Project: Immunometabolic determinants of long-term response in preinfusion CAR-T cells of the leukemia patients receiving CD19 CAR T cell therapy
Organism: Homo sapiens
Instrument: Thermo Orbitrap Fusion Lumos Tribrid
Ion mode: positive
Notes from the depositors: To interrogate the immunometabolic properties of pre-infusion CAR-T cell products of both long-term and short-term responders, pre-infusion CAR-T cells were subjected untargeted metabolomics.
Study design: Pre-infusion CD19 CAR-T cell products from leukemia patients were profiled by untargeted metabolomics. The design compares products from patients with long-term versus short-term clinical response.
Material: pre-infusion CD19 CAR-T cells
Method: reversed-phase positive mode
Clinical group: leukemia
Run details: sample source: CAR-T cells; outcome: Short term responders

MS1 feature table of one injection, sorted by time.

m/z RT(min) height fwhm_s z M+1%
375.095 3.40 9.5e5 175 - -
125.096 3.40 5.0e5 69 - -
121.065 3.40 4.5e5 146 - -
149.035 3.40 1.8e5 11 - -
125.036 3.41 1.1e6 21 - -
121.101 3.41 3.6e5 149 - -
227.040 3.41 3.5e5 34 - -
149.060 3.41 3.1e5 37 - -
139.039 3.41 2.8e5 62 - -
225.067 3.41 2.4e5 32 - -
113.034 3.42 1.1e6 5 1 5
113.107 3.42 9.7e5 2 - -
111.055 3.42 5.4e5 18 - -
116.966 3.43 4.6e5 3 - -
113.964 3.43 4.2e5 9 - -
128.034 3.43 2.0e5 149 - -
138.066 3.44 2.3e5 12 - -
116.107 3.46 2.8e5 55 - -
115.086 3.47 8.4e5 5 - -
113.071 3.47 6.8e5 14 - -
113.107 3.50 1.1e6 7 - -
179.082 3.53 1.9e5 18 - -
300.080 3.53 1.8e5 15 - -
113.107 3.54 8.6e5 2 - -
135.945 3.54 5.1e5 4 - -
158.003 3.54 2.8e5 6 - -
134.987 3.54 2.5e5 4 - -
176.092 3.54 2.1e5 8 - -
120.056 3.54 2.0e5 169 - -
115.086 3.55 7.8e5 3 - -
113.034 3.56 1.0e6 8 - -
108.044 3.56 3.0e5 53 - -
207.032 3.56 2.4e5 29 - -
138.066 3.56 2.1e5 4 - -
355.044 3.56 1.7e5 11 - -
285.279 3.56 1.5e5 10 - -
127.039 3.57 1.1e6 28 - -
371.129 3.57 6.0e5 177 - -
115.039 3.57 3.1e5 80 - -
257.248 3.57 2.1e5 3 - -
113.107 3.58 9.4e5 6 - -
143.034 3.58 4.2e5 180 - -
202.089 3.58 1.9e5 18 - -
201.070 3.58 1.4e5 40 - -
178.287 3.59 2.0e5 4 - -
124.039 3.60 1.2e6 27 - -
136.039 3.60 1.4e5 43 - -
115.086 3.61 8.7e5 6 - -
113.071 3.61 6.5e5 3 - -
131.052 3.61 3.3e5 4 - -
390.112 3.61 2.5e5 25 - -
307.083 3.64 6.1e5 5 2 24
115.112 3.65 2.7e5 21 - -
371.066 3.65 1.9e5 15 - -
127.039 3.66 1.1e6 3 - -
113.034 3.66 9.5e5 6 - -
107.950 3.66 1.7e5 17 - -
138.066 3.67 2.1e5 5 - -
125.036 3.69 9.1e5 2 - -
138.136 3.69 2.1e5 154 - -
113.071 3.71 5.9e5 22 - -
131.052 3.73 3.2e5 4 - -
174.985 3.74 1.5e5 25 - -
124.059 3.75 1.7e5 7 - -
123.117 3.76 4.3e5 4 - -
113.034 3.77 9.9e5 5 - -
115.087 3.77 8.0e5 8 - -
139.112 3.77 5.6e5 21 - -
129.091 3.77 4.5e5 15 - -
135.075 3.77 1.5e5 21 - -
126.066 3.77 1.4e5 27 - -
123.117 3.81 4.1e5 2 - -
163.940 3.83 4.8e5 4 - -
224.068 3.83 4.3e5 94 - -
134.987 3.83 3.8e5 3 - -
136.953 3.83 2.7e5 22 - -
184.969 3.83 2.0e5 8 - -
106.992 3.83 2.0e5 3 - -
213.923 3.83 1.8e5 3 - -
146.938 3.83 1.6e5 14 - -
152.997 3.83 1.6e5 2 - -
124.039 3.84 1.1e6 18 - -
113.107 3.84 9.6e5 6 1 9
118.943 3.84 6.3e5 6 - -
111.055 3.84 6.1e5 33 - -
139.050 3.84 5.8e5 7 - -
113.023 3.84 5.1e5 71 - -
115.075 3.84 4.1e5 5 - -
178.283 3.84 3.1e5 3 - -
177.956 3.84 2.9e5 7 - -
355.044 3.84 2.1e5 8 - -
164.948 3.84 1.5e5 13 - -
152.047 3.85 2.0e5 14 - -
125.036 3.89 1.2e6 22 - -
127.039 3.89 1.1e6 13 - -
115.087 3.89 7.9e5 7 - -
140.071 3.89 2.8e5 56 - -
138.066 3.89 2.4e5 20 - -
255.232 3.89 2.2e5 8 - -
141.066 3.90 1.2e6 35 - -
